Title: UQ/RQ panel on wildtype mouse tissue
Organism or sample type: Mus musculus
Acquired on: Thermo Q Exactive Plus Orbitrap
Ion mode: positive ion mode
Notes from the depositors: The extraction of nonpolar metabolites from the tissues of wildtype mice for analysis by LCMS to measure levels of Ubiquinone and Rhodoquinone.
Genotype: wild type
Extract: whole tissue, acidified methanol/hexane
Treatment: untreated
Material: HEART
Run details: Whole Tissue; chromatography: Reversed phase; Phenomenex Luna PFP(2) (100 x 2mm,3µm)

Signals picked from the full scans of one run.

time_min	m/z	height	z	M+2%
7.20	929.708	1.3e4	-	-
7.21	635.465	1.8e4	-	-
7.21	701.413	1.5e4	-	-
7.21	857.678	1.4e4	-	-
7.21	810.550	1.4e4	-	-
7.21	967.685	1.3e4	-	-
7.21	757.452	1.2e4	-	-
7.22	681.490	2.4e4	-	-
7.24	626.667	2.6e4	1	-
7.24	947.747	1.2e4	-	-
7.25	610.613	2.3e4	-	-
7.25	943.726	1.5e4	-	-
7.25	750.519	1.4e4	-	-
7.25	887.691	1.3e4	-	-
7.25	772.756	1.1e4	1	-
7.26	702.534	1.3e4	-	-
7.27	934.684	1.9e4	-	-
7.27	841.684	1.6e4	-	-
7.27	880.604	1.4e4	-	-
7.27	759.573	1.1e4	-	-
7.28	978.856	1.1e4	-	-
7.29	858.667	1.7e4	-	-
7.29	927.707	1.6e4	-	-
7.30	907.652	2.5e4	-	-
7.30	819.596	2.1e4	-	-
7.30	915.698	1.7e4	-	-
7.30	971.752	1.3e4	-	-
7.30	845.613	1.3e4	-	-
7.30	906.646	1.3e4	-	-
7.30	833.574	1.3e4	-	-
7.30	827.607	1.2e4	-	-
7.30	633.450	1.1e4	-	-
7.31	870.718	2.4e4	1	-
7.31	943.713	1.9e4	-	-
7.31	892.692	1.8e4	-	-
7.31	918.705	1.8e4	-	-
7.31	614.491	1.7e4	-	-
7.31	887.709	1.6e4	-	-
7.31	701.400	1.6e4	1	-
7.31	973.756	1.5e4	-	-
7.31	647.464	1.5e4	-	-
7.31	699.408	1.4e4	-	-
7.31	837.583	1.4e4	-	-
7.31	757.458	1.3e4	-	-
7.31	710.517	1.2e4	-	-
7.31	839.643	1.2e4	-	-
7.31	786.599	1.2e4	-	-
7.32	649.432	2.0e4	-	-
7.32	836.584	1.8e4	1	-
7.32	967.691	1.6e4	-	-
7.32	889.648	1.4e4	-	-
7.32	946.730	1.3e4	-	-
7.33	707.482	1.4e4	-	-
7.33	689.522	1.2e4	-	-
7.33	770.608	1.1e4	-	-
7.34	723.505	1.8e4	1	-
7.35	737.546	2.2e4	-	-
7.37	683.444	1.3e4	-	-
7.37	705.502	1.2e4	-	-
7.39	975.776	2.0e4	1	-
7.39	959.796	1.5e4	1	-
7.39	992.747	1.1e4	-	-
7.40	941.722	1.7e4	-	-
7.40	858.680	1.4e4	-	-
7.40	817.594	1.1e4	1	-
7.41	934.817	2.7e4	-	-
7.42	679.478	2.7e4	-	-
7.42	926.749	1.9e4	-	-
7.42	865.683	1.5e4	-	-
7.42	929.835	1.4e4	-	-
7.42	675.500	1.1e4	-	-
7.42	840.659	1.1e4	-	-
7.44	965.721	2.0e4	-	-
7.44	791.545	1.9e4	-	-
7.44	693.464	1.8e4	-	-
7.44	966.741	1.5e4	-	-
7.44	953.729	1.3e4	-	-
7.44	942.273	1.2e4	-	-
7.45	677.472	2.4e4	-	-
7.45	651.452	2.0e4	-	-
7.45	658.510	1.7e4	-	-
7.45	653.451	1.7e4	-	-
7.45	900.746	1.5e4	-	-
7.45	645.499	1.2e4	-	-
7.45	796.542	1.2e4	-	-
7.45	843.708	1.1e4	-	-
7.46	605.417	2.2e4	1	-
7.46	905.629	1.7e4	-	-
7.46	931.680	1.7e4	-	-
7.46	814.646	1.7e4	1	51
7.46	801.602	1.6e4	-	-
7.46	813.616	1.5e4	-	-
7.46	699.400	1.5e4	-	-
7.47	605.527	2.0e4	-	-
7.47	914.744	1.8e4	-	-
7.47	701.413	1.8e4	-	-
7.47	861.608	1.8e4	-	-
7.48	652.448	2.0e4	-	-
7.48	633.452	1.4e4	-	-
7.48	788.610	1.4e4	-	-
7.48	880.606	1.4e4	-	-
7.48	947.729	1.1e4	-	-
7.50	760.579	1.5e4	1	-
7.50	639.410	1.4e4	-	-
7.52	621.436	2.6e4	-	-
7.52	870.714	2.0e4	-	-
7.52	927.714	1.9e4	-	-
7.52	661.498	1.4e4	-	-
7.52	969.727	1.4e4	-	-
7.52	793.580	1.3e4	-	-
7.52	601.517	1.1e4	-	-
7.53	817.473	2.3e4	1	-
7.53	915.708	2.2e4	-	-
7.53	863.616	2.0e4	-	-
7.53	929.698	1.4e4	-	-
7.53	845.625	1.4e4	-	-
7.53	757.460	1.2e4	-	-
7.53	731.424	1.1e4	-	-
7.54	916.756	1.6e4	-	-
7.54	949.756	1.4e4	-	-
7.54	840.673	1.2e4	-	-
7.54	799.585	1.2e4	-	-
7.55	877.806	2.0e4	-	-
7.56	850.796	2.6e4	-	-
7.56	879.612	2.1e4	-	-
7.56	732.554	1.5e4	-	-
7.56	666.460	1.4e4	-	-
7.57	851.785	1.6e4	-	-
7.58	926.705	1.1e4	-	-
7.60	892.688	1.7e4	-	-
7.60	928.707	1.6e4	-	-
7.60	843.692	1.5e4	-	-
7.60	946.731	1.5e4	-	-
7.60	811.577	1.4e4	-	-
7.60	770.617	1.4e4	-	-
7.60	705.508	1.3e4	-	-
7.60	839.627	1.2e4	-	-
7.60	773.566	1.2e4	-	-
7.60	975.755	1.2e4	-	-
7.60	971.734	1.1e4	-	-
7.61	940.738	1.9e4	-	-
7.61	649.435	1.8e4	-	-
7.61	887.708	1.7e4	-	-
7.61	882.641	1.7e4	-	-
7.61	905.639	1.7e4	-	-
7.61	701.403	1.5e4	-	-
7.61	801.604	1.4e4	-	-
7.61	643.360	1.3e4	-	-
7.61	873.714	1.2e4	-	-
7.61	809.562	1.1e4	-	-
7.62	941.727	1.8e4	-	-
7.62	942.719	1.1e4	-	-
7.64	639.614	1.4e4	-	-
7.65	861.604	1.8e4	-	-
7.65	750.529	1.6e4	-	-
7.65	751.521	1.4e4	-	-
7.65	710.514	1.3e4	-	-
7.65	673.521	1.1e4	-	-
7.66	748.546	1.3e4	-	-
7.66	810.549	1.3e4	-	-
7.67	610.596	2.4e4	-	-
7.67	908.668	2.3e4	-	-
7.67	925.749	1.8e4	-	-
7.67	866.689	1.4e4	-	-
7.68	840.667	1.2e4	-	-
7.68	906.647	1.2e4	-	-
7.68	838.607	1.1e4	-	-
7.69	870.721	2.3e4	-	-
7.70	879.605	2.7e4	-	-
7.70	905.621	2.1e4	-	-
7.70	934.696	2.0e4	-	-
7.70	841.681	1.7e4	-	-
7.70	880.625	1.7e4	-	-
7.70	801.594	1.3e4	-	-
7.72	649.444	2.0e4	-	-
7.72	762.562	1.2e4	-	-
7.75	879.618	2.6e4	-	-
7.75	792.573	1.4e4	-	-
7.75	788.615	1.1e4	-	-
7.76	871.733	1.9e4	-	-
7.76	810.563	1.5e4	-	-
7.76	683.432	1.4e4	-	-
7.77	666.640	2.8e4	1	-
7.77	898.759	2.4e4	-	-
7.77	886.701	2.2e4	-	-
7.77	817.445	1.8e4	-	-
7.77	918.704	1.7e4	-	-
7.77	721.496	1.3e4	-	-
7.77	648.464	1.2e4	-	-
7.77	704.515	1.2e4	-	-
7.77	758.575	1.2e4	-	-
7.77	901.683	1.2e4	1	-
7.78	908.680	2.8e4	-	-
7.78	686.395	2.5e4	-	-
7.78	938.731	2.5e4	-	-
7.78	863.613	2.3e4	-	-
7.78	865.674	1.8e4	-	-
7.78	914.744	1.8e4	-	-
7.78	699.410	1.7e4	-	-
7.78	882.667	1.7e4	-	-
7.78	929.698	1.6e4	-	-
7.78	632.554	1.2e4	-	-
7.78	643.359	1.2e4	-	-
7.79	945.718	1.4e4	-	-
7.79	639.617	1.3e4	-	-
7.80	801.606	1.3e4	-	-
7.80	969.696	1.2e4	-	-
7.80	811.579	1.2e4	-	-
7.81	887.698	1.6e4	-	-
7.81	951.677	1.6e4	-	-
7.81	889.657	1.5e4	-	-
7.82	881.634	1.9e4	-	-
7.82	693.460	1.8e4	-	-
7.82	647.472	1.7e4	-	-
7.82	648.470	1.3e4	-	-
7.83	967.680	1.5e4	-	-
7.83	661.494	1.3e4	-	-
7.84	610.612	2.4e4	-	-
7.84	750.528	1.4e4	-	-
7.84	793.590	1.4e4	-	-
7.84	813.626	1.3e4	-	-
7.84	633.459	1.2e4	-	-
7.85	723.506	1.7e4	-	-
7.88	640.592	2.2e4	-	-
7.88	753.512	1.3e4	-	-
7.88	969.720	1.2e4	-	-
7.89	887.711	1.5e4	-	-
7.89	906.847	1.2e4	-	-
7.89	810.552	1.2e4	-	-
7.89	747.521	1.2e4	-	-
7.90	949.654	1.6e4	-	-
7.90	837.590	1.4e4	-	-
7.90	792.587	1.3e4	-	-
7.90	839.643	1.1e4	-	-
7.91	925.701	1.9e4	-	-
7.91	677.476	1.8e4	-	-
7.91	941.713	1.7e4	-	-
7.91	814.648	1.6e4	-	-
7.91	693.457	1.4e4	-	-
7.91	906.647	1.3e4	-	-
7.92	647.467	1.4e4	-	-
7.94	836.574	1.7e4	-	-
7.94	951.683	1.4e4	-	-
7.94	796.541	1.3e4	-	-
7.94	820.603	1.1e4	-	-
7.96	757.456	1.2e4	-	-
7.96	733.547	1.2e4	-	-
7.97	774.448	1.5e4	-	-
7.97	796.521	1.2e4	-	-
7.98	639.409	1.1e4	-	-
8.00	868.706	2.3e4	-	-
8.00	946.725	1.4e4	-	-
8.00	833.569	1.1e4	-	-
8.01	686.407	2.5e4	-	-
8.01	871.727	2.3e4	-	-
8.01	817.470	1.9e4	-	-
8.01	841.679	1.7e4	-	-
8.01	941.731	1.7e4	1	-
8.01	699.407	1.7e4	1	90
8.01	639.415	1.5e4	-	-
8.01	928.719	1.4e4	-	-
8.01	967.680	1.4e4	1	-
8.01	661.504	1.3e4	-	-
8.01	747.534	1.2e4	-	-
8.01	660.494	1.5e4	-	-
8.01	855.644	1.4e4	-	-
8.01	710.510	1.1e4	-	-
8.01	777.577	1.1e4	-	-
8.01	737.552	2.7e4	-	-
8.01	870.717	2.2e4	-	-
8.01	945.722	1.4e4	-	-
8.01	881.649	2.2e4	1	-
8.01	936.700	2.2e4	-	-
8.01	908.672	1.9e4	-	-
8.01	605.530	1.6e4	-	-
8.01	732.546	1.5e4	-	-
8.01	940.743	1.4e4	-	-
8.01	813.610	1.2e4	-	-
8.01	748.547	1.2e4	-	-
8.01	761.581	1.1e4	-	-
8.02	857.659	1.6e4	-	-
8.02	819.603	1.5e4	-	-
8.02	949.642	1.3e4	-	-
8.02	799.583	1.3e4	-	-
8.02	705.508	1.3e4	-	-
8.02	762.561	1.2e4	-	-
8.03	633.454	1.3e4	-	-
8.03	924.774	2.5e4	-	-
8.03	925.734	1.8e4	-	-
8.03	931.678	1.6e4	-	-
8.03	801.595	1.5e4	-	-
8.03	773.565	1.2e4	-	-
8.03	786.600	1.1e4	-	-
8.03	617.470	1.3e4	-	-
8.03	704.514	1.2e4	-	-
8.03	941.719	1.6e4	1	-
8.03	967.684	1.5e4	1	-
8.03	792.583	1.2e4	-	-
8.04	936.708	1.9e4	-	-
8.04	863.621	1.7e4	-	-
8.04	730.562	1.4e4	-	-
8.04	601.476	1.1e4	-	-
8.04	732.556	1.4e4	-	-
8.04	889.664	1.4e4	-	-
8.04	880.613	1.7e4	-	-
8.04	843.693	1.3e4	-	-
8.05	796.525	1.3e4	-	-
8.05	977.787	1.2e4	-	-
8.05	621.438	2.9e4	-	-
8.05	683.436	1.4e4	-	-
8.05	953.731	1.4e4	-	-
8.06	934.710	1.7e4	-	-
8.06	750.526	1.5e4	-	-
8.06	744.581	1.1e4	-	-
8.06	881.649	2.2e4	-	-
8.06	905.629	1.9e4	-	-
8.06	927.709	1.7e4	-	-
8.06	810.565	1.5e4	-	-
8.06	952.798	1.3e4	-	-
8.06	743.435	1.3e4	-	-
8.06	902.692	1.2e4	-	-
8.06	879.604	2.5e4	-	-
8.06	924.757	1.9e4	-	-
8.06	871.735	1.7e4	1	-
8.06	705.500	1.2e4	-	-
8.06	701.414	1.2e4	-	-
8.06	946.730	1.1e4	-	-
8.07	619.432	1.7e4	-	-
8.07	751.523	1.6e4	-	-
8.07	865.672	1.5e4	-	-
8.07	639.421	1.5e4	-	-
8.07	836.584	1.4e4	-	-
8.07	845.622	1.2e4	-	-
8.07	936.692	2.2e4	-	-
8.07	889.650	1.7e4	-	-
8.07	791.554	1.7e4	-	-
8.07	882.666	1.4e4	-	-
8.07	731.411	1.3e4	-	-
8.07	949.659	1.2e4	-	-
8.07	846.625	1.1e4	-	-
8.07	906.650	1.1e4	-	-
8.07	723.514	1.5e4	-	-
8.07	810.550	1.3e4	-	-
8.08	642.513	1.8e4	-	-
8.08	716.552	1.6e4	-	-
8.08	753.506	1.6e4	-	-
8.08	732.546	1.6e4	-	-
8.08	953.760	1.4e4	-	-
8.08	635.464	2.2e4	-	-
8.08	943.715	2.0e4	-	-
8.08	952.797	1.8e4	-	-
8.08	977.810	1.7e4	-	-
8.08	858.671	1.6e4	-	-
8.08	706.498	1.3e4	-	-
8.08	936.711	1.1e4	-	-
8.08	638.616	1.9e4	-	-
8.08	931.683	1.8e4	-	-
8.08	945.738	1.3e4	-	-
8.08	793.571	1.2e4	-	-
8.08	872.738	1.2e4	-	-
8.09	776.575	1.6e4	-	-
8.09	705.502	1.3e4	-	-
8.09	845.613	1.2e4	-	-
8.09	788.607	1.1e4	-	-
8.09	757.467	1.1e4	-	-
8.09	649.441	2.2e4	-	-
8.09	967.677	1.1e4	-	-
8.09	932.687	1.3e4	-	-
8.09	673.522	1.2e4	-	-
8.09	813.614	1.1e4	-	-
8.09	833.583	1.2e4	-	-
8.10	813.628	1.3e4	-	-
8.10	677.474	1.6e4	-	-
8.10	757.453	1.2e4	-	-
8.11	935.682	2.7e4	-	-
8.11	871.735	2.0e4	-	-
8.11	977.802	1.8e4	-	-
8.11	882.663	1.7e4	-	-
8.11	961.838	1.6e4	-	-
8.11	707.486	1.6e4	-	-
8.11	619.426	1.6e4	-	-
8.11	701.399	1.5e4	-	-
8.11	926.775	1.4e4	-	-
8.11	801.605	1.3e4	-	-
8.11	659.515	1.2e4	-	-
8.11	928.190	2.4e4	1	-
8.11	647.471	1.7e4	-	-
8.11	887.707	1.6e4	-	-
8.11	927.709	1.6e4	-	-
8.11	633.453	1.3e4	-	-
8.11	787.592	1.2e4	-	-
8.11	841.676	1.8e4	-	-
8.11	905.645	1.6e4	-	-
8.11	791.545	1.5e4	-	-
8.11	732.556	1.5e4	-	-
8.11	918.697	1.5e4	-	-
8.11	639.424	1.3e4	-	-
8.11	788.614	1.3e4	-	-
8.11	946.720	1.2e4	-	-
8.11	621.432	2.5e4	-	-
